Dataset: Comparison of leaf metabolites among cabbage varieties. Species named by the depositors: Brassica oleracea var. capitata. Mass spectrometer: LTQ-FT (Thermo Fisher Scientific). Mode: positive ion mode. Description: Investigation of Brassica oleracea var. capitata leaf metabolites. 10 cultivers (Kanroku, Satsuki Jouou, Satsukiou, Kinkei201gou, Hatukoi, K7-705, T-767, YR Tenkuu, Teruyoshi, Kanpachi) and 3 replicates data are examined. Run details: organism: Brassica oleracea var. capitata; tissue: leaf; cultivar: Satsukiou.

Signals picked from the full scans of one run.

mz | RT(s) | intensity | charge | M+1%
1495.736 | 3206 | 1.6e4 | - | -
359.747 | 3206 | 1.1e4 | - | -
641.271 | 3206 | 8.3e3 | - | -
584.473 | 3207 | 1.3e4 | - | -
1019.751 | 3207 | 1.1e4 | - | -
1123.508 | 3207 | 9.7e3 | - | -
1140.734 | 3207 | 6.2e3 | - | -
1139.574 | 3209 | 1.9e4 | - | -
731.463 | 3209 | 1.6e4 | - | -
352.259 | 3209 | 1.4e4 | - | -
781.558 | 3209 | 1.3e4 | - | -
810.940 | 3209 | 8.7e3 | - | -
235.161 | 3209 | 5.8e3 | - | -
539.617 | 3210 | 1.1e4 | - | -
711.497 | 3210 | 1.0e4 | - | -
726.344 | 3212 | 1.7e4 | - | -
716.522 | 3212 | 1.3e4 | - | -
378.018 | 3212 | 1.0e4 | - | -
608.282 | 3212 | 8.3e3 | - | -
702.537 | 3212 | 7.0e3 | - | -
610.211 | 3212 | 6.1e3 | - | -
359.755 | 3214 | 9.6e3 | - | -
728.523 | 3215 | 2.5e4 | - | -
540.447 | 3215 | 1.2e4 | - | -
727.329 | 3215 | 1.2e4 | - | -
1114.725 | 3215 | 8.3e3 | - | -
1101.767 | 3215 | 5.6e3 | - | -
727.511 | 3217 | 2.4e4 | - | -
1218.776 | 3217 | 1.8e4 | - | -
497.111 | 3217 | 1.4e4 | - | -
617.420 | 3217 | 1.4e4 | - | -
377.047 | 3217 | 1.0e4 | - | -
539.635 | 3217 | 9.9e3 | - | -
237.187 | 3217 | 9.5e3 | - | -
739.510 | 3217 | 6.3e3 | - | -
381.035 | 3218 | 4.0e4 | - | -
1139.621 | 3218 | 1.4e4 | - | -
379.047 | 3218 | 9.0e3 | - | -
726.473 | 3218 | 5.9e3 | - | -
1125.613 | 3220 | 2.1e4 | - | -
811.401 | 3220 | 1.2e4 | - | -
599.409 | 3222 | 4.9e4 | 1 | 37
666.604 | 3222 | 1.2e4 | - | -
724.464 | 3222 | 7.3e3 | 1 | 73
235.165 | 3223 | 2.8e4 | - | -
378.048 | 3223 | 9.3e3 | - | -
269.810 | 3223 | 8.0e3 | - | -
308.000 | 3225 | 3.4e4 | - | -
826.560 | 3225 | 1.7e4 | - | -
266.232 | 3225 | 1.2e4 | - | -
640.516 | 3225 | 9.4e3 | - | -
1443.407 | 3225 | 8.7e3 | - | -
1084.518 | 3225 | 7.2e3 | - | -
309.997 | 3226 | 2.8e4 | - | -
729.447 | 3226 | 1.2e4 | - | -
999.289 | 3226 | 7.3e3 | - | -
381.025 | 3226 | 6.1e3 | - | -
1101.614 | 3228 | 1.0e4 | - | -
885.551 | 3228 | 9.9e3 | - | -
1445.409 | 3228 | 9.3e3 | - | -
827.563 | 3229 | 9.8e3 | - | -
724.453 | 3229 | 6.7e3 | - | -
1124.511 | 3229 | 6.0e3 | - | -
1015.502 | 3229 | 5.7e3 | - | -
612.208 | 3231 | 1.0e4 | - | -
308.000 | 3233 | 3.2e4 | 1 | 23
469.354 | 3233 | 2.3e4 | - | -
470.357 | 3233 | 1.4e4 | - | -
541.281 | 3233 | 1.2e4 | - | -
493.099 | 3233 | 7.2e3 | - | -
584.473 | 3234 | 1.4e4 | - | -
708.467 | 3234 | 1.4e4 | - | -
1372.381 | 3234 | 1.1e4 | - | -
811.376 | 3234 | 9.2e3 | - | -
710.485 | 3234 | 8.7e3 | - | -
724.508 | 3234 | 7.8e3 | - | -
1065.639 | 3234 | 7.6e3 | - | -
628.172 | 3234 | 7.0e3 | - | -
1020.757 | 3234 | 5.7e3 | - | -
925.273 | 3237 | 9.7e3 | - | -
825.546 | 3237 | 9.7e3 | - | -
630.190 | 3237 | 8.1e3 | - | -
1126.610 | 3237 | 6.7e3 | - | -
1140.622 | 3239 | 6.5e3 | - | -
381.029 | 3241 | 5.9e3 | - | -
871.529 | 3241 | 5.8e3 | - | -
729.526 | 3242 | 1.4e4 | - | -
818.915 | 3242 | 1.1e4 | - | -
609.238 | 3242 | 7.0e3 | - | -
1165.156 | 3242 | 5.4e3 | - | -
1118.652 | 3244 | 1.4e4 | - | -
1123.507 | 3244 | 9.9e3 | - | -
727.336 | 3244 | 7.3e3 | - | -
1126.628 | 3244 | 6.7e3 | - | -
235.165 | 3245 | 2.1e4 | - | -
726.344 | 3245 | 1.1e4 | - | -
1294.761 | 3247 | 9.2e3 | - | -
1140.698 | 3247 | 9.0e3 | - | -
630.192 | 3249 | 5.4e3 | - | -
309.997 | 3250 | 2.4e4 | - | -
